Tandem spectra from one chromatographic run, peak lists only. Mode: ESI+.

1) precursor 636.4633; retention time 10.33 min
117.095 69
373.240 69
375.238 61
380.249 64
389.253 72
402.262 92
409.270 100
431.285 95
431.786 58
433.278 74
438.291 75
447.296 87
460.304 90
460.804 58
467.310 65
489.324 71
491.321 57
518.346 56

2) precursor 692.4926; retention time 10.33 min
87.048 38
99.085 53
108.090 47
115.079 60
117.095 92
157.126 52
175.138 46
233.178 47
433.275 41
446.285 42
447.293 53
504.328 40
563.378 50
621.422 45
679.464 54
688.964 100
689.220 96
689.477 54

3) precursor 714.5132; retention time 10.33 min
117.096 36
389.254 32
403.252 40
432.273 54
438.293 39
447.296 44
461.293 49
468.305 29
490.314 44
505.337 28
519.337 42
658.115 28
658.448 37
692.138 72
692.474 100
692.806 72
693.140 32
710.983 33

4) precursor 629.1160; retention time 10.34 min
87.048 32
108.089 37
115.079 39
117.094 97
157.124 35
175.136 58
233.176 44
313.200 32
380.248 35
389.254 80
409.266 43
438.290 54
447.295 100
505.335 67
506.333 32
563.379 58
621.418 93
627.414 81

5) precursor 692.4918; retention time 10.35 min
99.084 60
115.079 41
117.094 69
157.126 45
175.136 63
233.177 50
389.252 55
409.269 41
417.262 44
446.288 55
447.292 51
475.305 46
505.337 54
563.377 51
621.417 57
688.964 100
689.211 51
689.467 43

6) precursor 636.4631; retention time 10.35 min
117.094 80
373.239 52
375.238 57
380.247 60
389.252 83
402.260 77
409.269 76
431.281 100
433.277 70
438.289 75
438.791 47
447.294 66
460.302 95
467.309 68
489.325 65
489.826 49
491.318 46
505.335 48

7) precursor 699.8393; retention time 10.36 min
117.094 64
175.135 58
389.250 68
409.266 62
410.261 98
438.287 62
439.278 100
447.294 65
467.310 54
468.301 89
497.320 67
505.335 68
526.344 68
643.437 61
643.772 71
644.108 57
677.462 59
697.465 71

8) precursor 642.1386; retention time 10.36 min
117.094 67
389.252 81
402.260 57
402.762 53
409.265 56
431.282 66
433.277 89
438.289 57
447.294 100
460.305 51
491.322 63
505.334 86
563.381 73
607.402 60
621.419 63
638.669 61
639.095 58
639.433 60

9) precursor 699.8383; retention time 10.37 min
117.094 89
380.248 56
381.238 61
389.252 58
409.268 57
410.257 68
438.286 62
439.280 100
447.292 65
467.308 70
468.303 86
497.323 68
505.333 61
643.435 64
643.773 70
677.459 57
677.794 85
697.459 59

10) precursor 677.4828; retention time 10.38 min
99.085 16
108.090 23
115.078 14
117.094 25
157.124 18
175.136 18
233.176 17
389.253 25
447.292 16
505.336 18
658.110 15
658.447 21
673.790 14
674.943 69
675.196 100
675.442 93
675.695 40
675.943 21

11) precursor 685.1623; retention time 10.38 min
117.094 92
175.135 53
347.203 52
351.227 54
380.248 76
388.247 69
389.251 71
405.246 60
409.269 82
417.265 76
438.289 55
446.286 100
447.293 91
467.312 66
475.307 100
504.324 71
505.334 75
629.096 54

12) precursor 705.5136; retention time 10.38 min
117.095 14
175.135 17
389.254 15
438.290 21
447.293 18
467.311 17
468.301 14
497.321 13
505.334 14
555.365 13
563.378 14
621.419 17
679.462 21
701.803 61
702.133 100
702.471 77
702.810 25
703.138 16

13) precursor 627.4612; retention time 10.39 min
117.094 39
175.136 39
371.242 46
380.249 58
389.253 89
409.268 60
409.771 37
438.291 57
438.792 32
447.293 100
467.311 57
496.330 38
505.334 81
563.373 63
621.420 92
622.420 36
624.089 32
624.426 58

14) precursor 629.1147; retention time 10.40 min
117.095 50
175.136 49
380.250 47
389.254 64
409.271 55
438.291 60
447.295 100
467.310 60
496.332 54
505.336 74
563.381 92
621.419 96

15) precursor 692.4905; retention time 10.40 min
117.095 80
175.137 71
388.248 73
389.251 80
446.287 79
447.293 100
475.309 80
504.331 69
505.334 84
621.424 69
679.461 93
688.964 94

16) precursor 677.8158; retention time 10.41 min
108.090 29
117.095 60
157.126 36
175.136 31
380.248 28
389.251 41
424.276 39
438.288 32
447.296 46
453.298 28
505.335 43
563.377 33
621.419 35
674.945 69
675.196 100
675.451 94
675.698 58
675.951 29

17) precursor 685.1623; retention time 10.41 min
117.094 78
175.136 64
359.226 71
380.248 67
388.247 80
389.251 87
409.269 81
417.266 93
438.289 59
446.285 100
447.294 88
467.313 58
475.309 84
496.335 51
504.329 53
505.337 70
533.351 60
562.370 55

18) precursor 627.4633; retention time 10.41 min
117.094 26
175.136 31
313.200 37
371.242 33
380.249 48
389.254 79
409.271 62
409.773 27
438.290 58
438.791 28
447.293 100
467.312 50
496.330 35
505.334 65
525.357 28
563.377 66
621.418 77
624.423 32

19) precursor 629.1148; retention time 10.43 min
117.095 53
389.252 89
409.270 58
438.291 66
447.295 100
467.310 66
496.331 59
505.337 91
563.376 80
621.420 88

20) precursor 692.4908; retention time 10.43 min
117.094 85
388.245 65
389.253 71
409.272 67
417.268 68
446.289 84
447.295 100
475.310 92
504.333 66
505.336 75
563.379 77
621.419 70
677.461 69
688.969 97
689.467 77

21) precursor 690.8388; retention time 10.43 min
380.250 23
389.252 25
417.266 24
447.295 31
467.308 22
504.329 28
505.338 33
533.353 22
563.381 22
679.459 31
687.126 55
687.461 100
687.797 72
688.131 41
688.466 81
688.717 87
688.968 79
689.215 46

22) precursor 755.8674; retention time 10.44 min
117.095 76
157.126 53
175.137 86
388.245 59
389.253 71
410.262 58
446.286 52
447.292 56
453.301 55
468.295 55
505.336 64
677.458 100
677.800 76
692.128 55
736.499 53
740.843 66
753.499 75

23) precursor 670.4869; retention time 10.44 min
117.094 77
175.135 41
361.222 40
366.234 46
380.248 57
389.253 44
395.254 77
409.272 59
419.262 66
424.275 100
438.292 83
447.295 69
453.296 89
453.798 39
467.313 49
482.315 69
482.817 39
511.337 56

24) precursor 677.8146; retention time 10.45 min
117.094 75
389.253 75
409.269 60
424.274 63
447.297 59
453.294 73
477.302 52
505.333 59
563.377 55
621.417 53
651.430 61
674.942 73
675.194 100
675.446 94

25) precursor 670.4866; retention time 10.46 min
117.094 60
366.233 43
380.246 52
389.251 68
395.254 65
409.269 58
419.264 58
424.276 79
438.291 64
447.295 52
453.296 87
467.309 55
477.305 43
482.316 100
482.815 44
496.329 44
511.335 56
511.838 44

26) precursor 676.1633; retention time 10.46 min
117.094 68
175.136 65
389.253 74
395.251 70
419.262 55
424.275 62
438.288 68
447.297 100
453.296 71
467.309 57
482.316 60
505.332 77
511.333 64
563.377 71
621.417 60
651.429 69
672.789 70
673.127 83

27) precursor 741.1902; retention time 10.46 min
115.079 65
117.095 73
175.135 61
424.271 74
447.295 60
461.294 100
475.314 82
504.330 55
511.340 62
563.377 76
677.795 67
679.457 66
692.138 70
692.472 90
692.809 68
721.487 62
737.503 100
739.476 59

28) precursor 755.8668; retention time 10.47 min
117.096 47
133.090 43
175.138 42
389.255 58
409.266 48
447.291 53
483.307 52
505.338 45
541.348 46
621.419 61
677.462 74
677.800 73
678.130 48
678.463 46
679.464 60
740.833 80
741.167 100
741.501 67

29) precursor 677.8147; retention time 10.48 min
389.253 79
395.253 81
409.269 83
424.276 76
447.295 95
453.296 87
505.332 76
563.379 85
621.418 80
651.428 82
674.946 78
675.198 100
675.446 84

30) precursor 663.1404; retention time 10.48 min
108.089 67
117.094 66
175.136 91
375.237 49
389.252 75
402.261 53
431.281 41
433.276 57
447.292 100
460.305 61
489.326 48
491.320 58
505.334 69
549.360 47
563.378 64
607.404 43
621.423 60
661.464 44

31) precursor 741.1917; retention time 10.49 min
99.085 53
117.094 74
389.253 55
432.273 58
438.292 53
447.291 78
461.291 63
490.313 87
505.335 54
548.358 63
677.801 52
679.463 56
726.159 63
726.492 71
737.496 100
739.508 61

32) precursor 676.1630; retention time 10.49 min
117.094 61
186.128 55
389.254 88
395.251 55
409.269 66
419.262 57
424.273 57
447.294 100
453.298 73
467.309 65
482.315 79
482.814 57
505.334 85
563.378 69
621.418 72
651.429 76
673.122 62
673.457 57

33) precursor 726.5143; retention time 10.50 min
117.095 66
157.125 45
175.136 52
233.178 48
395.255 46
419.263 47
424.274 63
449.270 48
468.300 49
482.312 57
677.459 68
677.795 69
678.124 58
706.817 58
707.145 100
722.984 47
723.487 67
724.987 51

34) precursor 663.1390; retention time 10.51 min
117.095 100
175.135 53
389.252 72
402.262 55
409.270 68
431.282 59
433.280 69
447.294 94
489.323 74
505.337 78
563.379 61
621.417 65

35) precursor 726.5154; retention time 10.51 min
99.085 61
117.094 100
157.127 70
175.135 62
380.247 65
389.256 69
410.262 57
424.276 68
446.288 66
447.297 85
468.299 86
526.345 68
621.412 59
677.792 83
678.129 59
679.458 64
723.493 64
724.990 59

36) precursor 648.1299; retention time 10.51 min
108.090 58
117.094 88
137.110 37
157.127 54
175.137 78
380.251 50
389.252 100
409.270 48
438.290 47
447.293 72
467.310 47
496.332 39
505.336 81
563.377 67
621.416 62
628.761 75
629.098 79
629.432 65

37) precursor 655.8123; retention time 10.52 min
117.095 52
175.137 41
375.236 39
380.247 47
389.252 43
402.262 64
409.270 49
431.280 68
438.288 51
447.295 53
460.303 59
467.312 44
489.323 55
496.335 39
652.932 72
653.182 99
653.434 100
653.683 45

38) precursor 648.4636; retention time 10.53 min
108.089 43
115.078 37
117.095 74
175.137 60
233.178 36
380.247 37
389.253 86
409.267 55
438.290 56
447.295 100
467.309 61
467.813 36
496.335 40
505.335 69
563.379 81
621.418 74
622.426 36
628.761 52

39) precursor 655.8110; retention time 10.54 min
117.094 68
375.237 58
380.248 57
389.254 61
402.260 100
409.270 89
431.280 95
433.279 80
438.289 81
447.296 76
460.302 96
467.311 76
489.323 74
518.346 59
652.929 73
653.183 90
653.431 88
653.682 58

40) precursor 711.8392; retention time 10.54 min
117.094 79
175.134 70
380.244 62
417.266 60
446.287 64
447.291 59
505.333 92
563.377 71
637.412 61
662.791 84
663.117 100
663.458 64
679.460 72
692.135 98
692.466 62
692.805 83
708.148 85
709.473 66

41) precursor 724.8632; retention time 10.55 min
117.094 20
175.136 11
389.252 10
438.287 17
439.280 15
447.295 16
467.311 12
468.301 20
526.344 11
621.415 12
679.461 11
721.149 57
721.483 100
721.821 81
722.151 31
722.491 27
722.723 11
722.982 11

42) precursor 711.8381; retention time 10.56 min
117.094 100
157.125 61
175.134 67
388.243 56
417.268 59
431.284 58
438.288 51
446.288 56
447.292 62
467.309 62
533.346 52
563.377 69
621.416 54
662.786 69
679.461 64
692.130 54
695.450 52
709.476 57

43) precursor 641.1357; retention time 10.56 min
117.095 43
313.201 33
351.226 36
371.241 40
380.248 64
389.251 70
409.269 100
409.770 50
438.289 92
438.791 55
447.294 83
467.311 82
467.811 44
496.332 69
505.336 57
525.351 36
563.380 40
621.421 37

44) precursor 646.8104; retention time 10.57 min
117.095 64
175.135 46
186.127 38
313.201 42
380.248 48
389.253 79
409.266 70
438.289 51
447.295 92
467.310 63
496.334 65
496.834 40
505.336 78
563.377 80
621.420 84
643.439 64
643.772 100
644.102 75

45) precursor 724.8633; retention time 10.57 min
175.136 17
438.290 16
439.277 21
447.295 19
467.305 19
468.302 21
497.323 21
505.336 27
526.339 19
555.366 21
563.373 21
621.413 16
679.462 26
721.147 80
721.483 100
721.818 77
722.151 46
722.483 24

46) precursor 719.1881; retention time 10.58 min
380.245 33
409.266 32
438.291 37
439.278 57
447.292 40
467.310 35
468.303 40
497.327 46
526.342 40
662.786 94
663.121 100
663.453 65
663.787 31
696.808 73
697.141 77
697.476 51
716.801 33
717.142 39

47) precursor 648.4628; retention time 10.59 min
117.095 56
380.247 69
389.251 100
409.269 82
438.289 83
447.294 99
467.309 67
496.332 56
505.336 91
563.378 85
621.419 90
645.429 49

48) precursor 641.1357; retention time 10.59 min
117.094 47
175.136 33
313.200 32
351.225 33
380.249 64
389.251 72
409.269 82
409.772 38
438.289 100
438.791 31
447.295 70
467.310 87
467.813 42
496.331 54
496.832 27
505.338 43
525.351 35
563.379 30

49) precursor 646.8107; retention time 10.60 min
117.095 43
175.136 26
313.200 27
331.210 26
371.240 27
380.248 42
389.253 63
409.269 46
438.290 59
438.792 31
447.294 100
467.309 46
496.333 45
505.337 63
563.375 48
621.419 57
643.441 32
643.768 43

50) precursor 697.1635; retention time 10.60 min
99.085 100
108.089 69
117.095 74
157.126 80
175.136 63
380.246 62
389.247 59
438.293 58
447.290 87
467.311 60
540.357 63
621.417 87
648.775 66
677.460 86
677.793 91
678.127 78
678.946 60
679.451 79

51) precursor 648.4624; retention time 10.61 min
117.094 52
380.246 48
389.252 65
409.267 61
438.287 63
447.293 100
467.308 71
496.328 44
505.335 72
563.376 66
621.417 81
645.427 74
645.677 94
645.931 75
646.176 50

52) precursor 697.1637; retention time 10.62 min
115.078 50
117.095 72
175.135 72
380.246 58
389.250 59
409.269 49
424.273 67
438.288 62
447.292 77
453.294 77
467.309 69
482.315 100
496.329 54
505.336 53
511.333 51
621.419 81
648.777 64
679.455 61

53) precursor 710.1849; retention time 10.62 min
380.250 30
409.266 24
417.264 34
438.287 30
446.286 32
447.290 40
467.313 24
475.306 24
504.329 29
505.332 42
533.348 27
563.378 30
621.415 31
679.456 36
706.475 49
706.806 100
707.145 90
707.474 43

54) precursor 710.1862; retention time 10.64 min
388.245 30
389.251 35
409.267 28
446.286 34
446.789 28
447.292 33
467.311 35
475.304 39
504.327 42
505.337 25
563.380 31
621.413 26
679.461 35
695.452 31
706.474 65
706.808 100
707.139 82
707.477 59

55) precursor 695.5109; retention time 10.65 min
117.094 56
380.246 40
389.250 58
395.249 50
424.272 39
447.296 47
453.294 56
482.314 57
505.335 47
511.330 39
563.374 40
621.421 54
648.113 41
648.443 61
679.458 56
692.131 54
692.468 100
692.805 81

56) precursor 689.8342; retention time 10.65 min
313.200 43
366.234 49
380.248 55
389.250 51
395.252 67
409.268 72
424.274 73
438.289 42
447.293 54
453.294 100
467.308 49
477.303 41
482.314 69
496.328 45
505.332 43
511.337 69
648.111 53
648.443 65

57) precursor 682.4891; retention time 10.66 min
108.089 43
117.095 22
132.106 20
389.251 35
409.272 19
447.294 21
563.374 23
662.786 86
663.117 79
663.456 49
667.685 20
678.696 28
678.949 100
679.199 46
679.457 59
680.466 57
680.724 33
680.963 20

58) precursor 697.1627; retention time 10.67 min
389.252 78
419.261 68
424.274 88
438.289 69
447.294 91
453.292 93
467.310 79
477.302 70
482.315 100
505.335 96
511.336 73
621.419 89
679.458 93

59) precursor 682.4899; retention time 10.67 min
87.048 38
117.095 70
132.104 35
157.125 46
175.136 57
389.251 41
447.295 39
563.381 38
621.413 35
662.784 79
663.119 91
663.448 51
678.945 100
679.202 77
679.453 87
680.465 51
680.713 44
680.971 39

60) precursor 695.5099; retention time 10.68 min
395.254 57
409.270 71
424.276 93
438.285 62
447.297 63
453.290 77
467.308 64
496.332 71
505.331 67
540.359 60
563.377 73
621.415 65
648.443 56
679.457 82
692.143 58
692.467 100
692.805 59
692.956 63

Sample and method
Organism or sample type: Mus musculus
MS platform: impact
Preparation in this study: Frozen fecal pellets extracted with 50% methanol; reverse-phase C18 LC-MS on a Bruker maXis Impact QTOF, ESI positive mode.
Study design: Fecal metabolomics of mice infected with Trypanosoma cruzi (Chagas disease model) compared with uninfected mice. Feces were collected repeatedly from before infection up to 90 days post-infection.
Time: day 28 post-infection
Infection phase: post
Method: LC-MS C18 positive ESI, maXis Impact
Material: feces
Treatment: uninfected control
Latitude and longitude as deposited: 32.84 N, 117.26 W
Health: healthy
Extract: 50% methanol
MassIVE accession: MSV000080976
